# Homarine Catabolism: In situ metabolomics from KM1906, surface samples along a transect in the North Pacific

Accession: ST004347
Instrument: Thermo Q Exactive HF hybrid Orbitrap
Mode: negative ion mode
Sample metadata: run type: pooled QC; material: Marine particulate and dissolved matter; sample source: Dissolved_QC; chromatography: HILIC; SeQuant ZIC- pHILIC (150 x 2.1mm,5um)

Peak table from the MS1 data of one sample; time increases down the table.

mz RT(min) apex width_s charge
124.100 12.73 4.9e4 16 -
122.967 12.75 2.6e5 13 -
98.024 12.75 9.2e4 17 -
102.055 12.75 6.8e4 21 -
93.017 12.75 5.9e4 13 -
61.018 12.76 2.5e5 21 -
212.240 12.76 1.1e5 20 -
157.011 12.76 7.5e4 10 -
320.896 12.76 6.0e4 23 -
198.954 12.76 4.8e4 13 -
256.237 12.78 7.2e4 18 -
126.904 12.79 9.0e4 13 -
166.957 12.81 2.1e5 106 -
83.024 12.82 1.7e5 5 -
61.037 12.82 6.6e4 14 -
124.078 12.82 5.8e4 7 -
107.035 12.84 2.4e5 12 -
109.040 12.84 2.3e5 5 -
63.961 12.84 6.0e4 14 -
294.904 12.85 2.1e5 47 -
227.035 12.85 1.1e5 40 -
140.965 12.85 9.2e4 66 -
215.083 12.85 8.2e4 17 -
328.879 12.87 1.3e5 31 -
200.945 12.87 9.0e4 16 -
254.907 12.87 4.3e4 5 -
180.958 12.88 1.3e5 56 -
222.926 12.88 6.6e4 13 -
328.926 12.88 5.3e4 7 -
212.018 12.90 1.5e5 44 -
322.887 12.90 1.0e5 29 -
211.787 12.90 7.6e4 13 -
420.855 12.90 6.9e4 20 -
398.874 12.90 6.4e4 13 -
206.950 12.92 9.2e4 29 -
94.992 12.92 6.6e4 29 -
117.091 12.93 1.2e5 52 -
103.003 12.95 2.6e5 12 -
87.008 12.95 6.6e4 6 -
199.170 12.96 7.7e4 37 -
196.936 12.96 7.1e4 9 -
96.959 12.96 6.3e4 6 -
83.024 12.98 2.5e5 12 -
68.013 12.98 1.3e5 10 -
93.008 12.98 5.7e4 18 -
211.912 12.99 2.2e5 7 -
312.900 12.99 6.6e4 19 -
406.869 13.01 6.7e4 8 -
65.013 13.02 9.4e4 18 -
117.928 13.02 8.0e4 54 -
398.873 13.02 7.8e4 8 -
157.011 13.02 7.2e4 6 -
436.858 13.02 6.0e4 7 -
61.002 13.04 2.1e5 5 -
358.881 13.04 1.1e5 25 -
406.903 13.04 7.7e4 42 -
82.040 13.04 5.7e4 8 -
102.055 13.05 8.7e4 19 -
280.904 13.05 4.6e4 6 -
61.036 13.07 1.1e5 23 -
124.080 13.07 5.6e4 11 -
459.328 13.07 5.1e4 8 -
88.003 13.07 5.0e4 8 -
124.033 13.07 3.9e4 6 -
198.954 13.09 9.6e4 6 -
400.868 13.09 6.9e4 7 -
140.977 13.09 6.2e4 40 -
129.055 13.09 4.7e4 16 -
115.003 13.10 1.1e5 15 -
77.968 13.10 8.3e4 21 -
146.097 13.10 7.3e4 37 -
63.961 13.10 4.9e4 11 -
334.897 13.12 1.1e5 32 -
215.082 13.12 5.6e4 14 -
211.067 13.15 6.6e4 12 -
176.929 13.15 6.0e4 10 -
150.937 13.16 6.6e4 19 -
458.840 13.16 6.5e4 16 -
61.018 13.18 2.5e5 8 -
246.930 13.18 1.0e5 47 -
235.122 13.18 8.5e4 44 -
310.878 13.18 6.4e4 16 -
137.940 13.18 4.3e4 11 -
228.981 13.21 1.0e5 19 -
272.884 13.21 6.3e4 15 -
498.832 13.21 5.1e4 7 -
256.237 13.22 8.5e4 25 -
146.965 13.22 6.4e4 5 -
61.027 13.24 6.6e4 7 -
124.103 13.24 4.2e4 6 -
181.014 13.26 1.5e5 24 -
244.906 13.26 1.0e5 58 -
249.970 13.26 5.7e4 8 -
93.017 13.27 4.9e4 8 -
199.170 13.30 8.6e4 20 -
74.024 13.30 8.0e4 10 -
195.939 13.30 6.2e4 13 -
298.914 13.32 1.5e5 80 -
78.966 13.35 6.5e4 9 -
206.950 13.36 6.5e4 12 -
